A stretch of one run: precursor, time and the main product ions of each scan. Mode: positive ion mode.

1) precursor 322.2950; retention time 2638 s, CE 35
strong (>30%): 277.213 280.955 280.042 303.157 275.986 282.062 249.073 305.156 259.276
medium (5-30%): 149.160 304.173 263.182 275.030 208.883 294.315 266.259 287.282 262.229 264.089 245.287 200.977 278.209 219.136 269.309 295.126 130.126 286.046 227.133

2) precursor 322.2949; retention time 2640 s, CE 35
strong (>30%): 277.202 280.340 276.047 305.219 282.111 303.133 304.272 275.111 281.166
medium (5-30%): 149.233 287.380 263.031 249.037 191.083 278.254 266.323 156.267 269.210 279.235 286.382 265.197 250.253 209.150 225.053 285.178 301.766 298.704 240.524

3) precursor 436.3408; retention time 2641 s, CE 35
strong (>30%): 391.016
medium (5-30%): 390.380
weak (<5%): 391.993 149.118 278.892

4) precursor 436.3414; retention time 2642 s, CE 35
strong (>30%): 390.935
weak (<5%): 392.054 149.071 279.078

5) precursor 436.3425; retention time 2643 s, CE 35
strong (>30%): 390.920
weak (<5%): 391.989 149.090 279.023

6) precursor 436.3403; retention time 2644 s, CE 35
strong (>30%): 390.943
weak (<5%): 392.014 149.071 278.914

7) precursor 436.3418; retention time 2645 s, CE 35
strong (>30%): 390.925
weak (<5%): 391.966 149.076

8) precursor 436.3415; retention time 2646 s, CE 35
strong (>30%): 390.953
weak (<5%): 149.121 392.044 278.986 260.256

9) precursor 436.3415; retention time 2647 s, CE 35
strong (>30%): 390.959
weak (<5%): 149.056 391.979

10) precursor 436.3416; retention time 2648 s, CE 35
strong (>30%): 390.966
weak (<5%): 391.987 149.033 279.057

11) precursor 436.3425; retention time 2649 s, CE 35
strong (>30%): 390.880
weak (<5%): 392.079 149.159 279.040

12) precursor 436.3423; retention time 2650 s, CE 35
strong (>30%): 391.035
medium (5-30%): 390.384
weak (<5%): 392.035 149.125 278.906

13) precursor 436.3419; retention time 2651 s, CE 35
strong (>30%): 390.943
weak (<5%): 391.996 149.135 278.928

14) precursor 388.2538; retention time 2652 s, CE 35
strong (>30%): 371.175
medium (5-30%): 372.260

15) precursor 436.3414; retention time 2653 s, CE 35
strong (>30%): 390.985
weak (<5%): 391.948 149.125

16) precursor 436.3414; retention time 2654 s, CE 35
strong (>30%): 390.948
weak (<5%): 392.089 149.160

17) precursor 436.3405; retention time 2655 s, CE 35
strong (>30%): 390.962
weak (<5%): 392.086 149.106 278.923

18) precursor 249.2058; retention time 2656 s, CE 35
strong (>30%): 173.037 115.000
medium (5-30%): 174.031 174.990
weak (<5%): 231.156 116.051

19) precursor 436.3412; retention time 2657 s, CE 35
strong (>30%): 390.925
weak (<5%): 392.080 149.119

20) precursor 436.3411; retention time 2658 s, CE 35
strong (>30%): 390.925
weak (<5%): 149.066 392.109

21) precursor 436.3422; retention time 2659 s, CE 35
strong (>30%): 390.966
weak (<5%): 392.002 149.120

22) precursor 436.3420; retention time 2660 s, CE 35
strong (>30%): 390.952
weak (<5%): 391.984 149.123 279.050

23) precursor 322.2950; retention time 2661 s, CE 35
strong (>30%): 277.159 279.945 303.119 275.049 276.156 281.885 280.898
medium (5-30%): 249.180 304.335 287.178 149.159 266.210 269.272 305.190 264.214 190.972 262.965 261.066 297.917 231.118 171.067 290.225 259.140 124.926 291.161 188.981 193.201 308.075

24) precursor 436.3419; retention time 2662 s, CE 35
strong (>30%): 390.948
weak (<5%): 391.911 149.079 278.985

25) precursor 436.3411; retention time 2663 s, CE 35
strong (>30%): 390.988
weak (<5%): 391.970 149.092

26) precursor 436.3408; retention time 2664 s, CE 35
strong (>30%): 390.891
weak (<5%): 391.953 149.047

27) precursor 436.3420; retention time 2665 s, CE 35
strong (>30%): 390.991
medium (5-30%): 390.368
weak (<5%): 391.923 149.093

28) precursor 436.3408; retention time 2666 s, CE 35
strong (>30%): 390.958
weak (<5%): 149.098 392.084

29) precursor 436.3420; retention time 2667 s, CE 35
strong (>30%): 390.952
weak (<5%): 391.962 278.995

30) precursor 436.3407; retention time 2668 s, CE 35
strong (>30%): 390.946
weak (<5%): 391.985 149.170 260.226

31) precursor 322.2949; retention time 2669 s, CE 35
strong (>30%): 277.097 305.198 280.848 303.297 275.058
medium (5-30%): 249.262 287.266 276.006 149.066 304.363 281.987 295.050 267.190 266.234 277.879 228.271 302.371 299.132 207.093 293.181 289.181 262.930 109.122 257.153 269.319 297.842 209.000 184.162

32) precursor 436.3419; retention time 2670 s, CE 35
strong (>30%): 390.913
weak (<5%): 392.034 149.089 278.992

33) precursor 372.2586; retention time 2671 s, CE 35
strong (>30%): 327.185
medium (5-30%): 328.280
weak (<5%): 133.144

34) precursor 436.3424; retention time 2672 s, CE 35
strong (>30%): 390.957
weak (<5%): 392.118 149.096 278.982

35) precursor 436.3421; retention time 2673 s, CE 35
strong (>30%): 390.948
weak (<5%): 149.080 391.984 278.981

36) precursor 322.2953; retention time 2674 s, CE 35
strong (>30%): 277.104 280.828 275.097 282.059 279.900 279.246 276.054
medium (5-30%): 304.280 303.044 149.032 249.202 286.972 277.935 300.877 259.180 305.209 205.171 208.940 156.042 266.131 305.953 284.733 195.165 262.840 175.149 254.802 193.034 171.163

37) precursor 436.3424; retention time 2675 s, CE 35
strong (>30%): 390.969
weak (<5%): 391.967 149.009 278.968

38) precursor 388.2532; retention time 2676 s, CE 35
strong (>30%): 371.206
medium (5-30%): 372.281

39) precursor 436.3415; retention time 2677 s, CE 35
strong (>30%): 390.920
weak (<5%): 392.080 279.125 149.126

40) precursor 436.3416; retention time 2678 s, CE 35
strong (>30%): 390.957
weak (<5%): 392.080 148.995 278.929

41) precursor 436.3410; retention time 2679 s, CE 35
strong (>30%): 390.925
weak (<5%): 392.011 149.122 279.060

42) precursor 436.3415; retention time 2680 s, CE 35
strong (>30%): 390.960
weak (<5%): 391.927 149.109 279.176

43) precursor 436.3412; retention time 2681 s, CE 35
strong (>30%): 390.969
weak (<5%): 392.088 149.037 260.853

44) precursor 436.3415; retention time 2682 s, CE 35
strong (>30%): 390.918
weak (<5%): 391.987 149.033

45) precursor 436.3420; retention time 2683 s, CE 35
strong (>30%): 390.953
weak (<5%): 149.116 278.862

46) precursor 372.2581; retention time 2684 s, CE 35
strong (>30%): 327.145
medium (5-30%): 328.192
weak (<5%): 133.124

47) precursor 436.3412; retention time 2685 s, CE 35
strong (>30%): 390.982
weak (<5%): 391.950 149.068 279.044

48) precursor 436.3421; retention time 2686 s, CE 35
strong (>30%): 390.950
weak (<5%): 392.035 149.079

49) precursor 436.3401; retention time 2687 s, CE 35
strong (>30%): 391.014
medium (5-30%): 390.377
weak (<5%): 149.084 392.001 278.993

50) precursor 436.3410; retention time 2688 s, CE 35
strong (>30%): 390.951
weak (<5%): 392.013 149.123

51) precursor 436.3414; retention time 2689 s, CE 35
strong (>30%): 390.948
weak (<5%): 391.920 149.089

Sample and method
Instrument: LTQ-FT (Thermo Fisher Scientific)
Run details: a blank or control run
Title: Lotus japonicus flower metabolite analysis
Repository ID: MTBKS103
